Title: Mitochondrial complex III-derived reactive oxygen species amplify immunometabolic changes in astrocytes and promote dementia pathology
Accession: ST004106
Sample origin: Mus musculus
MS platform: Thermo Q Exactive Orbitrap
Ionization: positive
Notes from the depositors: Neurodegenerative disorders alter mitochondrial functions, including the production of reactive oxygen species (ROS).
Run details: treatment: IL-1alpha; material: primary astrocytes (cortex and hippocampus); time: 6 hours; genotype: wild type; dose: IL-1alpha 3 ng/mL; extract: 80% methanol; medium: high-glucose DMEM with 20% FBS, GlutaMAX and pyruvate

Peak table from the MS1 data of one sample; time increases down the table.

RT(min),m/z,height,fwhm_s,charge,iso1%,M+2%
0.67,84.057,3.2e4,12,-,-,-
1.31,85.076,2.7e5,5,-,-,-
1.31,145.097,4.2e4,5,-,-,-
1.42,175.123,2.9e4,33,-,-,-
1.54,128.953,1.2e5,75,-,-,-
1.60,144.927,3.0e4,68,-,-,-
1.65,170.128,3.2e4,22,-,-,-
1.67,84.057,4.1e4,58,-,-,-
1.69,576.465,3.5e5,11,1,38,-
1.69,569.363,3.2e5,6,1,33,-
1.69,862.557,1.4e5,9,-,-,-
1.69,864.571,1.1e5,9,-,-,-
1.69,385.273,9.2e4,5,-,-,-
1.69,339.289,9.0e4,10,-,-,-
1.69,389.304,6.7e4,5,-,-,-
1.69,436.341,5.5e4,6,-,-,-
1.69,889.575,5.4e4,6,1,78,-
1.71,492.323,2.9e5,13,1,37,-
1.71,654.331,2.4e5,11,1,35,-
1.71,361.273,2.2e5,9,-,-,-
1.71,660.555,1.7e5,11,1,45,-
1.71,90.065,1.5e5,5,-,-,-
1.71,604.496,1.4e5,12,-,-,-
1.71,860.542,1.3e5,9,1,40,-
1.71,547.402,1.1e5,7,-,-,-
1.71,886.557,1.1e5,7,-,-,-
1.71,690.456,9.8e4,8,-,-,-
1.71,828.550,8.9e4,23,-,-,-
1.71,538.519,8.5e4,10,-,-,-
1.71,75.607,6.8e4,6,-,-,-
1.71,878.573,6.8e4,5,-,-,-
1.71,884.542,5.7e4,5,-,-,-
1.73,534.405,3.7e5,10,-,-,-
1.73,279.158,2.6e5,11,-,-,-
1.73,662.570,2.2e5,19,1,58,-
1.73,950.633,1.9e5,9,1,62,-
1.73,475.296,1.6e5,7,-,-,-
1.73,413.265,1.2e5,10,-,-,-
1.73,886.627,1.2e5,10,-,-,-
1.73,746.481,1.2e5,7,-,-,-
1.73,603.428,1.2e5,6,-,-,-
1.73,517.391,9.0e4,8,-,-,-
1.73,387.289,9.0e4,10,-,-,-
1.73,86.726,6.6e4,7,-,-,-
1.73,162.084,6.2e4,5,-,-,-
1.73,87.174,5.9e4,5,-,-,-
1.73,121.028,5.0e4,6,-,-,-
1.75,90.065,3.6e5,4,-,-,-
1.75,790.571,3.0e5,13,1,67,-
1.75,449.336,2.8e5,13,1,39,-
1.75,702.538,1.9e5,10,-,-,-
1.75,880.583,1.6e5,11,-,-,-
1.75,684.201,1.4e5,8,1,66,-
1.75,758.220,1.2e5,11,1,74,53
1.75,840.640,1.2e5,15,-,-,-
1.75,818.566,9.7e4,16,-,-,-
1.75,800.613,9.6e4,17,-,-,-
1.75,819.570,8.8e4,10,-,-,-
1.75,157.667,7.1e4,12,-,-,-
1.75,637.304,5.1e4,6,-,-,-
1.75,140.011,4.8e4,8,-,-,-
1.75,87.509,4.4e4,12,-,-,-
1.75,92.843,3.3e4,6,-,-,-
1.75,159.718,3.3e4,6,-,-,-
1.77,860.613,3.9e5,11,1,48,-
1.77,778.536,3.6e5,12,1,52,-
1.77,89.953,3.5e5,13,-,-,-
1.77,820.619,3.4e5,12,1,60,-
1.77,854.567,3.4e5,12,1,55,-
1.77,820.583,3.1e5,10,1,42,-
1.77,89.840,2.7e5,12,-,-,-
1.77,89.617,2.3e5,11,-,-,-
1.77,482.404,2.2e5,13,-,-,-
1.77,438.378,2.1e5,12,-,-,-
1.77,882.599,2.0e5,12,1,79,-
1.77,862.629,1.8e5,14,1,68,-
1.77,740.556,1.7e5,12,1,42,-
1.77,764.556,1.6e5,7,-,-,-
1.77,518.368,1.5e5,8,-,-,-
1.77,89.951,1.5e5,13,-,-,-
1.77,531.374,1.2e5,8,-,-,-
1.77,87.175,1.2e5,7,-,-,-
1.77,92.732,1.2e5,5,-,-,-
1.77,87.061,1.1e5,14,-,-,-
1.77,825.616,9.5e4,16,-,-,-
1.77,444.379,9.1e4,15,-,-,-
1.77,408.368,8.7e4,6,-,-,-
1.77,464.372,8.6e4,11,-,-,-
1.77,92.508,7.4e4,6,-,-,-
1.77,85.169,7.3e4,14,-,-,-
1.77,628.499,4.5e4,6,-,-,-
1.77,618.400,4.1e4,7,-,-,-
1.77,88.288,3.8e4,10,-,-,-
1.77,157.664,3.8e4,8,-,-,-
1.79,818.603,3.5e5,14,1,62,-
1.79,87.062,2.9e5,14,-,-,-
1.79,86.949,2.6e5,13,-,-,-
1.79,90.177,2.1e5,13,-,-,-
1.79,884.613,2.1e5,10,1,54,-
1.79,87.399,2.0e5,15,-,-,-
1.79,184.073,1.9e5,18,-,-,-
1.79,526.431,1.8e5,14,1,17,-
1.79,702.506,1.7e5,7,-,-,-
1.79,752.520,1.5e5,11,1,33,-
1.79,115.123,1.4e5,23,-,-,-
1.79,424.362,1.3e5,12,-,-,-
1.79,728.556,1.3e5,20,1,46,-
1.79,738.505,1.2e5,15,-,-,-
1.79,89.729,1.2e5,10,-,-,-
1.79,86.727,1.2e5,10,-,-,-
1.79,468.389,1.1e5,19,-,-,-
1.79,244.190,1.1e5,10,-,-,-
1.79,84.731,1.1e5,14,-,-,-
1.79,87.510,1.0e5,12,-,-,-
1.79,81.169,1.0e5,6,-,-,-
1.79,89.616,9.6e4,12,-,-,-
1.79,92.956,9.5e4,11,-,-,-
1.79,78.502,9.4e4,5,-,-,-
1.79,930.603,9.0e4,10,-,-,-
1.79,738.540,8.8e4,19,-,-,-
1.79,658.509,8.5e4,7,-,-,-
1.79,540.446,8.4e4,13,-,-,-
1.79,85.393,7.4e4,11,-,-,-
1.79,92.843,5.2e4,6,-,-,-
1.79,815.561,3.6e4,12,-,-,-
1.81,902.573,2.9e5,18,1,56,-
1.81,780.587,2.8e5,14,1,46,-
1.81,678.506,2.6e5,12,1,39,-
1.81,716.556,2.5e5,14,1,66,-
1.81,84.284,2.4e5,14,-,-,-
1.81,81.505,2.2e5,14,-,-,-
1.81,81.392,2.0e5,14,-,-,-
1.81,692.521,1.9e5,13,-,-,-
1.81,84.618,1.8e5,15,-,-,-
1.81,716.522,1.8e5,15,1,56,-
1.81,887.562,1.7e5,14,1,67,-
1.81,354.336,1.6e5,14,-,-,-
1.81,614.483,1.5e5,11,-,-,-
1.81,816.586,1.4e5,8,1,27,-
1.81,714.505,1.2e5,7,-,-,-
1.81,452.394,1.1e5,5,-,-,-
1.81,584.473,1.0e5,7,-,-,-
1.81,556.441,9.9e4,7,-,-,-
1.81,84.283,9.5e4,16,-,-,-
1.81,380.336,9.5e4,8,-,-,-
1.81,772.619,9.4e4,13,-,-,-
1.81,690.505,9.0e4,15,-,-,-
1.81,742.570,8.6e4,14,-,-,-
1.81,90.175,8.6e4,16,-,-,-
1.81,81.728,8.2e4,12,-,-,-
1.81,664.526,8.1e4,8,-,-,-
1.81,196.008,5.9e4,10,-,-,-
1.81,192.864,4.8e4,12,-,-,-
1.81,196.004,4.4e4,5,-,-,-
1.81,87.286,4.1e4,7,-,-,-
1.81,887.632,3.5e4,7,-,-,-
1.83,718.573,3.8e5,14,1,44,-
1.83,822.598,3.7e5,12,1,57,-
1.83,81.617,2.4e5,18,-,-,-
1.83,841.576,2.1e5,23,1,54,-
1.83,824.612,2.1e5,14,-,-,-
1.83,570.457,1.9e5,12,-,-,-
1.83,326.305,1.1e5,12,-,-,-
1.83,712.526,1.1e5,8,-,-,-
1.83,802.535,9.2e4,13,-,-,-
1.83,772.548,9.0e4,8,-,-,-
1.83,81.616,8.7e4,19,-,-,-
1.83,877.561,8.4e4,20,-,-,-
1.83,726.505,8.4e4,12,-,-,-
1.83,554.462,7.8e4,12,-,-,-
1.83,209.153,7.4e4,19,-,-,-
1.83,87.397,7.1e4,15,-,-,-
1.83,81.504,7.1e4,17,-,-,-
1.83,867.638,7.1e4,5,-,-,-
1.83,92.956,6.8e4,8,-,-,-
1.83,219.173,5.6e4,14,-,-,-
1.83,82.950,5.6e4,12,-,-,-
1.83,680.450,4.5e4,8,-,-,-
1.83,85.173,3.2e4,7,-,-,-
1.85,694.537,2.7e5,14,1,45,-
1.85,627.533,2.7e5,17,1,51,-
1.85,228.195,1.7e5,28,-,-,-
1.85,486.305,1.6e5,14,-,-,-
1.85,226.180,1.5e5,17,-,-,-
1.85,625.518,1.2e5,14,-,-,-
1.85,445.245,1.1e5,17,-,-,-
1.85,760.525,1.0e5,11,-,-,-
1.85,812.672,9.1e4,17,-,-,-
1.85,512.415,9.0e4,17,-,-,-
1.85,650.438,8.6e4,22,-,-,-
1.85,370.331,8.5e4,15,-,-,-
1.85,800.577,8.1e4,8,-,-,-
1.85,454.373,7.7e4,8,-,-,-
1.85,496.420,7.7e4,14,-,-,-
1.85,350.326,7.6e4,8,-,-,-
1.87,387.192,1.7e5,18,-,-,-
1.87,448.362,1.6e5,13,-,-,-
1.87,815.631,1.5e5,17,-,-,-
1.87,785.648,1.4e5,25,-,-,-
1.87,442.337,1.3e5,10,-,-,-
1.87,412.389,1.2e5,8,-,-,-
1.87,810.524,1.2e5,18,-,-,-
1.87,693.525,9.7e4,10,-,-,-
1.87,81.729,9.3e4,12,-,-,-
1.87,673.526,8.8e4,8,-,-,-
1.87,566.302,8.5e4,7,-,-,-
1.87,87.622,7.8e4,10,-,-,-
1.87,703.509,7.7e4,10,-,-,-
1.87,678.474,6.9e4,7,-,-,-
1.87,186.592,3.5e4,11,-,-,-
1.89,813.681,3.8e5,26,1,72,21
1.89,743.540,2.4e5,17,-,-,-
1.89,680.521,1.9e5,14,1,51,-
1.89,876.557,1.4e5,14,-,-,-
1.89,352.320,1.2e5,17,-,-,-
1.89,737.578,1.2e5,14,-,-,-
1.89,394.352,1.1e5,17,-,-,-
1.89,866.635,1.1e5,19,-,-,-
1.89,486.345,1.0e5,12,-,-,-
1.89,868.649,8.8e4,25,-,-,-
1.89,784.514,7.8e4,8,-,-,-
1.89,765.559,7.6e4,13,-,-,-
1.89,85.393,6.9e4,10,-,-,-
1.89,190.271,5.0e4,7,-,-,-
1.91,689.558,2.8e5,15,1,32,-
1.91,675.542,2.8e5,17,1,44,-
1.91,811.666,1.9e5,14,-,-,-
1.91,818.637,1.4e5,34,1,67,-
1.91,243.182,1.3e5,14,-,-,-
1.91,336.325,1.2e5,11,-,-,-
1.91,404.219,8.7e4,14,-,-,-
1.91,78.172,6.2e4,14,-,-,-
1.91,500.379,5.3e4,8,-,-,-
1.93,840.573,3.7e5,21,-,-,-
1.93,323.185,2.2e5,17,-,-,-
1.93,358.222,1.7e5,22,-,-,-
1.93,78.173,1.5e5,17,-,-,-
1.93,759.634,1.3e5,33,-,-,-
1.93,757.620,1.2e5,19,-,-,-
1.93,358.277,1.2e5,13,-,-,-
1.93,213.148,1.0e5,12,-,-,-
1.93,840.619,7.3e4,15,-,-,-
1.93,413.253,6.9e4,11,-,-,-
1.93,843.591,5.0e4,12,-,-,-
1.95,384.295,2.5e5,13,-,-,-
1.95,356.261,1.5e5,15,-,-,-
1.95,230.175,1.2e5,10,-,-,-
1.95,717.589,1.1e5,20,-,-,-
1.95,572.334,9.0e4,14,-,-,-
1.95,395.242,7.7e4,14,-,-,-
1.95,599.502,6.5e4,15,-,-,-
1.95,78.285,5.2e4,7,-,-,-
1.97,419.240,1.3e5,22,-,-,-
1.97,762.529,1.3e5,33,-,-,-
1.97,485.357,1.2e5,14,-,-,-
1.97,379.248,1.2e5,18,-,-,-
1.97,556.303,9.8e4,20,-,-,-
1.97,725.557,9.6e4,22,-,-,-
1.97,259.169,8.5e4,13,-,-,-
1.97,429.248,8.3e4,18,-,-,-
1.97,258.242,8.3e4,17,-,-,-
1.97,269.099,7.5e4,16,-,-,-
1.97,446.274,7.2e4,14,-,-,-
1.97,550.350,6.5e4,20,-,-,-
1.97,357.235,6.5e4,17,-,-,-
1.97,114.055,4.7e4,11,-,-,-
1.97,244.227,4.5e4,16,-,-,-
1.99,330.245,2.6e5,16,1,24,-
1.99,309.159,1.4e5,10,-,-,-
1.99,440.281,1.2e5,18,-,-,-
1.99,430.279,8.8e4,15,-,-,-
1.99,788.543,7.1e4,8,-,-,-
1.99,367.268,6.6e4,7,-,-,-
1.99,195.138,6.2e4,14,-,-,-
1.99,123.080,5.7e4,18,-,-,-
2.01,297.084,8.2e4,11,-,-,-
2.01,474.357,5.8e4,16,-,-,-
2.03,309.226,3.3e5,13,-,-,-
2.03,326.253,2.2e5,12,-,-,-
2.03,308.206,2.0e5,12,-,-,-
2.03,554.287,1.9e5,18,1,38,-
2.03,288.289,1.9e5,27,-,-,-
2.03,288.253,1.7e5,22,-,-,-
2.03,199.180,1.3e5,72,-,-,-
2.03,558.319,1.3e5,20,-,-,-
2.03,509.379,1.3e5,22,-,-,-
2.03,466.175,7.8e4,13,-,-,-
2.03,313.162,7.6e4,13,-,-,-
2.03,172.169,7.5e4,18,-,-,-
2.05,530.287,3.5e5,22,1,38,-
2.05,330.263,1.0e5,14,-,-,-
2.05,349.233,9.9e4,12,-,-,-
2.05,313.237,7.9e4,12,-,-,-
2.05,285.094,7.4e4,13,-,-,-
2.05,538.386,6.6e4,19,-,-,-
2.05,147.065,6.3e4,8,-,-,-
2.05,326.378,5.1e4,21,-,-,-
2.05,552.401,5.0e4,18,-,-,-
2.05,264.159,4.0e4,12,-,-,-
2.07,428.374,3.7e5,23,1,33,-
2.07,572.370,2.0e5,22,1,43,-
2.07,696.437,1.2e5,16,-,-,-
2.07,450.358,1.1e5,22,-,-,-
2.07,207.159,8.1e4,13,-,-,-
2.07,425.345,7.2e4,23,-,-,-
2.07,524.335,5.8e4,11,-,-,-
2.07,193.002,5.1e4,32,-,-,-
2.09,608.384,3.9e5,16,1,32,-
2.09,652.410,2.4e5,17,1,34,-
2.09,550.386,1.3e5,23,-,-,-
2.09,218.154,8.6e4,14,-,-,-
2.09,178.122,6.7e4,297,-,-,-
2.09,359.163,6.4e4,8,-,-,-
2.09,143.118,6.0e4,34,-,-,-
2.11,570.354,2.7e5,22,1,37,-
2.11,434.339,1.8e5,22,1,23,-
2.11,454.388,7.9e4,20,-,-,-
2.11,84.057,7.0e4,54,-,-,-
2.11,273.168,4.6e4,10,-,-,-
2.11,228.232,4.2e4,212,-,-,-
2.13,494.360,2.1e5,29,1,32,-
2.13,568.339,2.0e5,22,-,-,-
2.13,508.303,1.2e5,21,-,-,-
2.13,436.354,9.7e4,22,-,-,-
2.13,368.352,5.9e4,22,-,-,-
2.13,172.133,4.8e4,23,-,-,-
2.13,212.201,4.6e4,12,-,-,-
2.15,506.360,2.5e5,21,1,26,-
2.15,446.325,1.2e5,22,-,-,-
2.15,170.129,1.1e5,34,-,-,-
2.15,258.279,1.1e5,18,-,-,-
2.15,318.300,8.0e4,17,-,-,-
2.15,285.206,5.4e4,11,-,-,-
2.17,422.326,8.6e4,16,-,-,-
2.17,302.232,7.3e4,13,-,-,-
2.17,548.370,6.0e4,18,-,-,-
2.17,315.253,4.6e4,12,-,-,-
2.17,237.169,4.3e4,6,-,-,-
2.17,226.180,3.4e4,12,-,-,-
2.19,510.355,3.2e5,22,-,-,-
2.19,216.196,2.2e5,11,-,-,-
2.19,412.341,1.2e5,23,-,-,-
2.19,530.323,9.2e4,27,-,-,-
2.19,297.242,7.9e4,16,-,-,-
2.19,290.268,7.3e4,16,-,-,-
2.19,246.152,6.0e4,11,-,-,-
2.19,311.185,5.2e4,10,-,-,-
2.19,315.275,3.9e4,7,-,-,-
2.21,424.341,2.6e5,21,-,-,-
2.21,436.253,1.8e5,12,1,23,-
2.21,386.326,1.6e5,21,-,-,-
2.21,414.357,9.5e4,23,-,-,-
2.21,477.281,8.1e4,13,-,-,-
2.21,569.342,7.7e4,21,-,-,-
2.21,441.209,4.5e4,10,-,-,-
2.23,466.329,3.1e5,26,-,-,-
2.23,508.339,1.6e5,23,1,33,-
2.23,566.321,5.0e4,16,-,-,-
2.23,812.671,4.3e4,11,-,-,-
2.25,545.342,2.8e5,23,-,-,-
2.25,193.143,2.2e5,11,-,-,-
2.25,396.310,1.8e5,20,1,31,-
2.25,547.358,1.4e5,26,-,-,-
2.25,519.325,1.1e5,26,-,-,-
2.25,511.359,1.0e5,22,-,-,-
2.25,402.348,8.4e4,22,-,-,-
2.25,237.196,7.3e4,69,-,-,-
2.25,257.222,5.9e4,11,-,-,-
2.25,501.335,4.5e4,11,-,-,-
2.25,562.326,3.6e4,11,-,-,-
2.27,274.273,3.8e5,20,1,17,-
2.27,230.247,3.4e5,17,1,16,-
2.27,333.334,1.5e5,27,-,-,-
2.27,369.079,1.1e5,12,-,-,-
2.27,528.309,8.9e4,21,-,-,-
2.27,534.295,8.6e4,20,-,-,-
2.27,210.170,8.3e4,7,-,-,-
2.27,218.129,8.0e4,11,-,-,-
2.27,452.313,5.5e4,30,-,-,-
2.27,569.363,5.5e4,38,-,-,-
2.27,90.091,5.3e4,26,-,-,-
2.27,194.084,4.5e4,58,-,-,-
2.27,876.557,3.5e4,5,-,-,-
2.27,763.531,3.0e4,5,-,-,-
2.29,482.324,3.7e5,24,1,24,-
2.29,394.295,2.7e5,18,1,27,-
2.29,480.308,2.3e5,24,-,-,-
2.29,526.292,1.9e5,25,1,31,-
2.29,203.139,1.8e5,10,-,-,-
2.29,467.332,9.5e4,22,-,-,-
2.29,444.368,6.0e4,22,-,-,-
2.29,284.331,5.9e4,22,-,-,-
2.29,536.370,5.0e4,18,-,-,-
2.29,342.336,4.8e4,25,-,-,-
2.29,466.352,3.8e4,12,-,-,-
2.29,260.222,3.8e4,24,-,-,-
2.29,153.066,3.2e4,12,-,-,-
2.31,442.352,1.9e5,25,1,33,-
2.31,464.313,1.7e5,23,1,29,-
2.31,482.360,1.5e5,22,-,-,-
